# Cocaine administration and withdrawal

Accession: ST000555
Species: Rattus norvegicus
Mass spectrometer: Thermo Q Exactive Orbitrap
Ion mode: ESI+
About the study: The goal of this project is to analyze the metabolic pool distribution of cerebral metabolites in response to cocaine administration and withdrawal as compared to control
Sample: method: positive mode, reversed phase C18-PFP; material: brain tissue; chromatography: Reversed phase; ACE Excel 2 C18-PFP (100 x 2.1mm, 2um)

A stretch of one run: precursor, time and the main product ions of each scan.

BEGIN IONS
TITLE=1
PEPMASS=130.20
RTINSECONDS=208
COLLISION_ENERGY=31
57.12 41
71.06 100
74.13 4
83.06 3
84.07 24
97.16 3
101.20 3
102.19 10
109.08 3
111.02 9
112.12 16
113.08 13
END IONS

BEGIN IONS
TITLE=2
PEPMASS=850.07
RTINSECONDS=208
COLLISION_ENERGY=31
631.75 29
660.25 11
665.15 9
673.83 8
674.87 10
710.06 7
710.84 11
717.39 7
723.61 30
742.80 15
746.09 13
752.07 80
752.92 23
759.43 11
770.07 8
775.71 37
776.34 25
779.45 18
783.55 8
784.92 100
785.65 47
786.43 27
805.89 12
809.52 33
832.22 85
833.97 13
837.45 24
838.27 10
END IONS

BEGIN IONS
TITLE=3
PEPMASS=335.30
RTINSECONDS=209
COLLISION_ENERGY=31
318.15 56
326.63 100
END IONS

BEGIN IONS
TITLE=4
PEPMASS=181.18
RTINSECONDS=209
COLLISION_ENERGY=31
133.10 52
134.13 100
135.12 35
136.19 4
162.00 3
END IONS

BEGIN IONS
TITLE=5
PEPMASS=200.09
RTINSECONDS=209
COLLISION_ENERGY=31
74.16 23
100.05 7
109.14 2
111.17 9
116.96 4
124.02 10
125.11 18
126.08 6
137.00 3
139.21 4
140.20 3
152.16 4
153.25 8
154.12 69
155.15 3
156.08 4
157.15 5
163.18 5
166.34 2
167.10 10
168.09 9
169.13 5
171.13 6
172.18 4
181.10 35
182.14 100
183.09 51
200.25 5
END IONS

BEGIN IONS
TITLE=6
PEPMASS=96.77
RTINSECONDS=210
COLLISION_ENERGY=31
55.29 29
67.51 9
69.19 100
79.20 81
END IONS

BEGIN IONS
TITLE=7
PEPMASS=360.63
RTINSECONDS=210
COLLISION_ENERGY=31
219.15 7
243.10 7
258.08 7
269.30 11
284.26 7
289.27 13
301.37 9
303.35 12
311.25 31
312.18 76
313.16 100
314.21 55
315.19 15
316.18 18
317.21 73
318.24 8
324.05 8
327.22 9
328.14 7
329.26 10
331.17 17
332.22 17
340.18 20
341.23 74
342.20 87
343.29 63
345.51 17
360.25 7
END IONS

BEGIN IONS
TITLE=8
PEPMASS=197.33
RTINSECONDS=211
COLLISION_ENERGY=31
124.11 100
137.51 4
151.05 3
152.21 3
163.28 9
164.18 10
165.22 7
166.16 7
168.17 8
170.09 3
178.22 13
179.19 10
180.10 17
181.23 2
197.26 2
END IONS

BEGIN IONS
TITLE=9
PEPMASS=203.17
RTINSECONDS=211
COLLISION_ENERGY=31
70.00 4
110.10 3
112.68 4
117.21 5
120.10 4
127.29 4
129.09 7
130.07 4
133.30 3
142.10 4
143.20 5
144.16 9
146.42 4
154.19 4
155.47 5
156.11 41
157.14 11
158.13 23
159.06 100
160.34 7
167.15 4
171.07 9
174.22 6
175.14 16
176.05 3
184.16 28
184.99 60
186.07 21
END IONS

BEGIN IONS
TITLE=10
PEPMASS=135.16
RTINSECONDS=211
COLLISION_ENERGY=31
73.12 4
89.13 100
107.08 7
117.12 6
135.17 14
END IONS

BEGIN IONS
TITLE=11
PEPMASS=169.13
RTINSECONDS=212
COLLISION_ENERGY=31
123.14 3
137.08 3
141.14 7
150.10 70
151.06 100
END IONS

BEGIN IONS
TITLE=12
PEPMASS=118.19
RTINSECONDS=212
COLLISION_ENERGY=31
72.11 100
END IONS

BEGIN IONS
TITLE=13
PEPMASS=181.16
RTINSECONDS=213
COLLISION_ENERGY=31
132.11 3
133.15 61
134.14 100
135.13 22
149.03 15
161.00 2
162.01 3
163.08 4
END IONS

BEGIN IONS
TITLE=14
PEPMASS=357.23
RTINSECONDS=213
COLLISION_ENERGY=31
340.17 100
348.62 97
END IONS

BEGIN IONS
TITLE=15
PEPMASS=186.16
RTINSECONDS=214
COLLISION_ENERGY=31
97.11 3
107.10 3
109.15 3
110.09 85
111.16 10
123.10 23
124.96 6
126.06 9
127.18 4
138.08 7
139.06 17
140.13 15
141.06 8
142.07 5
143.13 9
149.13 9
150.11 4
151.15 16
153.11 9
154.00 6
155.02 5
157.01 27
158.09 5
159.13 6
167.06 92
168.24 44
169.03 100
170.02 11
END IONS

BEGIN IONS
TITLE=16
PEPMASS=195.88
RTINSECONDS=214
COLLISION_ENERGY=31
89.11 2
133.16 2
137.09 3
149.12 3
151.13 4
154.13 3
163.24 13
163.96 100
167.14 2
177.03 8
178.08 10
179.11 3
181.71 2
END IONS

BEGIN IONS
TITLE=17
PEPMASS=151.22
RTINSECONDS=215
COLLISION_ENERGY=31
93.11 7
107.09 91
109.10 16
122.10 8
123.10 100
124.12 11
131.10 7
132.09 13
133.09 17
134.17 2
END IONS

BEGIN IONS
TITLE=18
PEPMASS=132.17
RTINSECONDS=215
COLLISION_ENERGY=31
86.10 100
114.06 2
END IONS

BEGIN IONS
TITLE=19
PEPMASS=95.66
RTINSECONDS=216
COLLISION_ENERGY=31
63.30 10
67.18 100
68.27 32
77.15 11
86.35 13
95.29 8
END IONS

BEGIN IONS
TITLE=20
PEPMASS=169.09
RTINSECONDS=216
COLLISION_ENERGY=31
123.11 4
137.02 9
141.13 10
150.10 74
151.08 100
END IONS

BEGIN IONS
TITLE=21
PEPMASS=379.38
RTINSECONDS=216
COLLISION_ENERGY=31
362.16 68
370.60 100
371.22 3
END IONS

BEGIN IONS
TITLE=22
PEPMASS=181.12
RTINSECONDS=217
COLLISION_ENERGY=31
132.30 4
133.17 64
134.10 100
135.10 21
148.98 29
160.88 3
162.05 5
163.09 7
END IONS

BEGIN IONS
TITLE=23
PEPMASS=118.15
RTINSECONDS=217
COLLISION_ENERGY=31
72.11 100
END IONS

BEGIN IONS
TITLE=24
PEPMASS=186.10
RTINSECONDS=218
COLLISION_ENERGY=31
110.07 73
111.14 11
114.14 3
116.15 2
123.18 21
124.11 5
125.13 4
126.04 9
138.21 5
139.18 16
140.13 12
141.15 6
143.11 6
144.16 3
149.20 6
150.57 7
151.22 11
153.05 9
154.07 11
155.12 3
157.10 25
158.08 8
159.07 2
167.11 100
168.28 55
169.06 87
170.05 14
186.20 2
END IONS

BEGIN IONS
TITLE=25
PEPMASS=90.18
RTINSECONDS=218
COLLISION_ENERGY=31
57.16 4
61.12 15
62.06 38
72.17 100
73.18 6
END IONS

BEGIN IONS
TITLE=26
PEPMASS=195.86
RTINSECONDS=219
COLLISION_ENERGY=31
151.09 3
163.32 12
164.00 100
167.09 3
177.06 6
178.11 6
END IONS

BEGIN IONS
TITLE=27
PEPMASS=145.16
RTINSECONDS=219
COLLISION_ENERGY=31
85.11 100
86.16 7
98.20 5
99.09 12
100.09 3
101.04 5
103.12 5
126.15 4
127.05 84
END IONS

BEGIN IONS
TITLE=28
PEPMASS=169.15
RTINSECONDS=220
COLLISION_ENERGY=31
107.09 3
109.16 2
123.16 5
137.00 10
141.15 11
150.14 80
151.12 100
END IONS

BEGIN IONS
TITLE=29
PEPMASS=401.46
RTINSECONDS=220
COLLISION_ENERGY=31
251.63 2
295.51 3
383.69 2
384.31 67
392.68 100
END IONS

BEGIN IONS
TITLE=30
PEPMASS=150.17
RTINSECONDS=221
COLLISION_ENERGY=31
104.08 2
105.07 2
107.16 77
108.14 5
109.07 2
116.99 3
121.08 32
122.11 25
123.11 92
130.17 12
131.09 80
132.07 100
133.11 42
148.09 3
150.16 19
END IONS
